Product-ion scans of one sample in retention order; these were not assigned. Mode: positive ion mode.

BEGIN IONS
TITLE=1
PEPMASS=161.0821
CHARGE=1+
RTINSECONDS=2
161.0825 100
120.0557 87
93.0448 65
121.0635 30
96.0444 23
134.0713 21
119.0605 20
95.0604 20
92.0496 14
79.0293 13
111.0554 10
108.0557 6
107.0605 6
94.0400 4
136.0508 4
144.0557 4
110.0603 3
94.0528 3
80.0497 3
105.0700 3
105.0450 3
END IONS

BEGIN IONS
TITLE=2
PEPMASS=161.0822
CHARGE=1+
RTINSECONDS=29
161.0825 100
120.0558 87
93.0448 67
121.0636 30
96.0445 25
119.0605 20
95.0604 18
134.0714 17
79.0293 12
111.0555 10
92.0495 9
107.0605 8
108.0557 6
94.0527 5
136.0508 5
94.0399 4
110.0601 3
105.0450 3
105.0701 3
144.0560 3
80.0497 2
133.1013 2
END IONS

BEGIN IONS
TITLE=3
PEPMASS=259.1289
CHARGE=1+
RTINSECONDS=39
259.1288 100
244.1055 24
184.0844 14
213.0872 8
223.1081 5
212.0793 3
185.0921 3
170.0814 1
151.0867 1
211.1079 1
199.1078 1
241.1175 1
163.0868 1
208.0844 1
105.1104 1
137.0710 1
214.0946 1
149.0711 1
226.0949 1
181.0975 1
153.0658 1
183.0765 1
END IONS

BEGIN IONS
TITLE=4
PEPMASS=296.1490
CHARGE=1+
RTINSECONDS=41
296.1489 100
88.0394 23
238.1078 13
236.1285 12
178.0865 6
194.1179 4
160.0762 3
149.0965 3
218.1176 3
151.0760 3
254.1384 3
191.1063 3
94.0652 2
278.1400 2
176.1071 2
80.0498 2
126.0552 2
278.1044 2
186.0759 1
124.0757 1
132.0809 1
111.0808 1
END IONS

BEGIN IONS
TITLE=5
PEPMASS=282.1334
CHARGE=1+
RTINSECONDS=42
282.1336 100
236.1284 30
178.0864 14
224.0921 13
194.1178 11
151.0756 9
149.0963 9
191.1068 6
240.1232 6
160.0759 3
222.1124 3
105.0700 3
107.0856 2
218.1180 2
132.0808 2
176.1070 2
264.1212 2
131.0857 2
206.0812 2
111.0805 2
80.0497 1
94.0652 1
END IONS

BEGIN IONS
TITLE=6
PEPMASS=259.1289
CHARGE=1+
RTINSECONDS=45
259.1288 100
244.1055 22
184.0844 16
213.0874 8
223.1081 5
212.0790 4
185.0931 3
241.1198 2
105.1106 2
163.0867 1
170.0810 1
213.1282 1
199.1090 1
208.0847 1
151.0863 1
75.0526 1
187.1084 1
248.7908 1
166.0737 1
END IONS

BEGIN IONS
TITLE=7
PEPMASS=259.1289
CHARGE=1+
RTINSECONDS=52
259.1289 100
244.1056 23
184.0845 13
213.0873 7
223.1084 4
212.0796 3
185.0923 3
170.0815 1
241.1185 1
211.1082 1
151.0869 1
208.0844 1
199.1086 1
163.0872 1
183.0761 1
137.0711 1
214.0951 1
153.0658 1
181.0974 1
226.0955 1
196.0845 1
END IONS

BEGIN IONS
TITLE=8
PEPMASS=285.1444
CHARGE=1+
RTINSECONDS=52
285.1445 100
270.1211 18
197.0923 15
252.1107 12
239.1028 11
225.1238 7
224.1160 7
239.1393 7
226.1317 5
253.1182 2
195.1129 2
138.0554 1
249.1242 1
189.1021 1
241.0820 1
178.0870 1
193.0974 1
217.0972 1
138.0912 1
267.1345 1
191.1190 1
209.1285 1
END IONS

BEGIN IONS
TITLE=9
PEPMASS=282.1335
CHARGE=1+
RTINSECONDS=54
282.1339 100
236.1284 30
178.0863 14
224.0924 12
194.1178 11
149.0964 9
151.0757 8
191.1067 6
240.1231 5
222.1128 4
160.0762 4
105.0702 3
218.1178 3
132.0808 3
107.0857 2
206.0818 2
80.0500 2
131.0860 2
264.1237 2
121.1014 1
209.1174 1
94.0652 1
END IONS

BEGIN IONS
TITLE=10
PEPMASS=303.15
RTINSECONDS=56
245.1134 100
186.1001 17
230.0901 12
209.0927 5
137.0712 2
END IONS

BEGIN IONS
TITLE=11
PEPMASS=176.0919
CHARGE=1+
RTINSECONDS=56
84.0446 100
116.0707 69
144.0657 46
102.0551 16
158.0814 10
159.0654 10
176.0927 10
125.0026 8
98.0601 4
144.1020 4
97.0078 3
106.9921 3
127.0391 3
END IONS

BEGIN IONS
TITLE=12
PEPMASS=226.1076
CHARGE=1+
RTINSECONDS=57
226.1077 100
103.0755 48
124.0395 42
89.0598 27
85.0285 17
181.0532 14
127.0393 12
150.0915 11
120.0812 10
117.0547 9
159.0655 9
208.1340 8
135.0475 7
166.1229 7
208.0972 6
145.0496 5
96.0443 5
184.9695 5
99.0442 5
138.0554 4
194.1183 3
181.0971 2
END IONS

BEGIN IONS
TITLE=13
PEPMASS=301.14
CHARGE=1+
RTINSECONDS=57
301.1392 100
257.0769 14
213.0872 14
286.1161 10
242.1274 5
165.0663 4
209.0552 3
193.0968 2
253.1177 1
237.0873 1
283.1302 1
239.1511 1
163.0508 1
241.1231 1
194.1058 1
83.0491 1
112.0869 1
259.1288 1
269.1131 1
227.1041 1
152.0705 1
211.1094 1
END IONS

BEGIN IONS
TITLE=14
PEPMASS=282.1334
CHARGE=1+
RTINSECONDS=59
282.1338 100
236.1282 29
178.0865 15
224.0921 13
194.1176 10
151.0756 10
149.0965 8
240.1234 6
191.1063 5
160.0759 3
222.1123 3
264.1210 3
131.0854 3
105.0702 2
176.1074 2
132.0808 2
218.1179 2
94.0654 2
111.0806 2
107.0856 2
206.0819 2
190.1229 2
END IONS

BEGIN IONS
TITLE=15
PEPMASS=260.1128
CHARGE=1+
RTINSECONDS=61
260.1099 100
214.1077 47
152.0709 22
182.0815 17
224.0916 16
154.0862 15
160.0968 11
196.0966 10
200.0918 8
136.0758 8
186.0763 7
212.0921 6
164.0708 6
242.1022 5
122.0602 5
124.0759 5
210.0761 5
94.0653 5
86.0967 5
100.0758 4
180.0658 4
195.9589 4
END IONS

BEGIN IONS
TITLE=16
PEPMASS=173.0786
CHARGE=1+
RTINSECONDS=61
173.0787 100
150.0143 64
122.0193 40
149.9407 22
132.0036 11
99.0033 7
90.9033 7
146.9611 5
128.9509 5
131.9299 5
149.9616 4
99.0443 3
123.9454 3
86.0965 2
109.0649 2
167.9514 2
97.0076 1
148.9773 1
END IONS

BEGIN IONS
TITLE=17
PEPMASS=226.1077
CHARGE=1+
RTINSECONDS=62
226.1077 100
127.0392 52
103.0755 52
124.0395 45
145.0497 27
89.0597 25
150.0915 19
184.9684 13
208.1327 13
85.0283 12
159.0650 10
180.1013 10
166.1216 10
177.0748 6
120.0799 5
208.0962 5
136.0761 4
166.0857 4
96.0442 3
166.0486 3
152.0702 3
138.0548 3
END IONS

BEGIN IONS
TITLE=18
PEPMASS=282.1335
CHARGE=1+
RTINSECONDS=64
282.1339 100
236.1281 24
178.0865 13
224.0921 12
194.1178 10
151.0756 8
149.0963 8
191.1068 6
240.1245 5
136.0620 5
218.1177 4
107.0856 3
222.1130 3
160.0757 2
105.0701 2
264.1270 2
132.0808 2
264.0851 2
264.1609 1
93.0700 1
176.1069 1
131.0858 1
END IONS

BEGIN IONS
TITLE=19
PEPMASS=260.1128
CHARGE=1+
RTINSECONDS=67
260.1111 100
214.1077 37
152.0708 24
224.0922 15
182.0814 15
154.0865 14
160.0972 11
200.0921 8
136.0761 7
196.0969 7
212.0922 6
122.0603 6
164.0708 6
186.0764 6
210.0765 5
242.1010 5
150.0547 5
124.0759 4
125.0599 4
130.0865 4
94.0651 4
100.0758 4
END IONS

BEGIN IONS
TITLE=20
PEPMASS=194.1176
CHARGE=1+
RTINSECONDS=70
194.1178 100
135.0441 24
151.0755 11
165.0912 7
150.0915 5
176.1069 3
170.9731 2
108.0807 2
107.0489 2
166.1217 1
133.0652 1
163.0754 1
122.0968 1
179.0943 1
142.9781 1
106.0652 1
141.9703 1
148.1120 1
137.0596 1
176.0709 1
162.0910 1
148.0760 1
END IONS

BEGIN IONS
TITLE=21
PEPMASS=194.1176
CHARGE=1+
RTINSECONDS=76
194.1177 100
151.0755 15
135.0441 15
165.0911 9
150.0915 8
108.0809 3
106.0652 2
176.1067 2
170.9733 2
122.0967 2
163.0753 2
107.0492 1
166.1223 1
137.0600 1
133.0649 1
162.0916 1
179.0942 1
142.9781 1
149.0597 1
148.1123 1
109.0648 1
141.9706 1
END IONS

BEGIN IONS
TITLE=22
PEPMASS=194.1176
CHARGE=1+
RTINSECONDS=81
194.1178 100
135.0442 16
150.0916 14
151.0755 8
108.0808 5
165.0912 5
106.0652 4
122.0966 4
133.0650 3
176.1068 3
166.1226 2
107.0491 2
170.9728 2
148.1122 2
79.0544 1
142.9783 1
109.0650 1
81.0700 1
121.0886 1
132.0807 1
108.0444 1
163.0754 1
END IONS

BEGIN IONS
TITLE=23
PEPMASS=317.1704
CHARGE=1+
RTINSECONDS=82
245.1134 100
186.1000 10
230.0905 8
209.0921 2
END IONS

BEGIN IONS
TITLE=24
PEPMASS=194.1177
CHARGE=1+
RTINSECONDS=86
194.1178 100
135.0442 19
150.0916 16
108.0809 6
122.0965 5
106.0653 3
133.0650 3
176.1070 3
166.1225 3
107.0492 2
121.0888 2
176.0706 2
170.9731 2
132.0809 1
105.0703 1
148.1121 1
151.0758 1
81.0702 1
79.0544 1
141.9705 1
108.0443 1
80.0498 1
END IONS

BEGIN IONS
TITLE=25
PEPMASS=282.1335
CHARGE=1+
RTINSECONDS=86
282.1345 100
236.1282 28
178.0863 15
224.0918 14
194.1175 11
149.0963 10
151.0753 8
264.1209 7
160.0761 5
240.1232 5
264.1606 5
191.1073 4
214.1081 3
105.0701 2
93.0698 2
206.0811 2
222.1136 2
107.0856 2
264.0860 2
180.1386 2
109.0647 2
236.0924 1
END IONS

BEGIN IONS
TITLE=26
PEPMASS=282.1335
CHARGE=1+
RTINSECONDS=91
282.1339 100
236.1282 28
224.0921 13
178.0866 12
194.1176 11
149.0964 10
151.0756 9
240.1230 5
191.1067 5
160.0761 4
264.1220 4
222.1113 3
206.0817 3
132.0808 3
131.0855 2
264.0872 2
105.0701 2
176.1065 2
107.0855 2
119.0855 2
218.1177 2
126.0552 2
END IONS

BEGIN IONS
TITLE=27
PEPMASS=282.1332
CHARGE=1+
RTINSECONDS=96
282.1337 100
236.1283 30
178.0864 16
224.0919 14
194.1176 12
151.0755 10
149.0963 8
240.1231 6
191.1068 6
160.0759 4
222.1127 3
218.1169 3
105.0700 2
176.1072 2
132.0810 2
107.0858 2
131.0857 2
264.1207 2
111.0806 2
94.0652 1
121.1011 1
80.0497 1
END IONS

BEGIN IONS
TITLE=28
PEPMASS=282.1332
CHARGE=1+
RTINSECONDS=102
282.1335 100
236.1283 29
178.0864 14
224.0921 12
194.1177 9
151.0756 9
149.0963 8
240.1232 6
191.1067 5
160.0757 3
222.1128 3
264.1217 3
132.0810 2
105.0699 2
176.1067 2
218.1172 2
206.0816 2
107.0854 2
131.0858 2
190.1225 2
80.0496 1
111.0800 1
END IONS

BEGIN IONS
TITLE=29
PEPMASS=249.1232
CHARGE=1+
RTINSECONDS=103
249.1236 100
187.1231 37
231.1135 21
158.0964 10
127.0755 8
202.0863 8
172.0993 7
213.1028 6
144.0806 5
150.0581 2
105.0699 2
204.1022 2
203.1048 2
119.0857 1
231.0773 1
231.1494 1
232.1335 1
170.0966 1
205.1347 1
107.0858 1
189.0897 1
157.1010 1
END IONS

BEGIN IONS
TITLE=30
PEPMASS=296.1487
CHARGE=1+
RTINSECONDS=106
296.1490 100
88.0394 18
236.1286 15
238.1080 11
178.0863 8
194.1181 4
191.1069 3
160.0759 3
254.1400 3
151.0753 3
218.1184 2
131.0858 1
232.0971 1
278.0649 1
278.0995 1
94.0650 1
120.0810 1
105.0699 1
278.1425 1
110.0598 1
132.0807 1
126.0548 1
END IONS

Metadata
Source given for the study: environmental samples
Instrument: Q Exactive
Material: seawater dissolved organic matter
Extract: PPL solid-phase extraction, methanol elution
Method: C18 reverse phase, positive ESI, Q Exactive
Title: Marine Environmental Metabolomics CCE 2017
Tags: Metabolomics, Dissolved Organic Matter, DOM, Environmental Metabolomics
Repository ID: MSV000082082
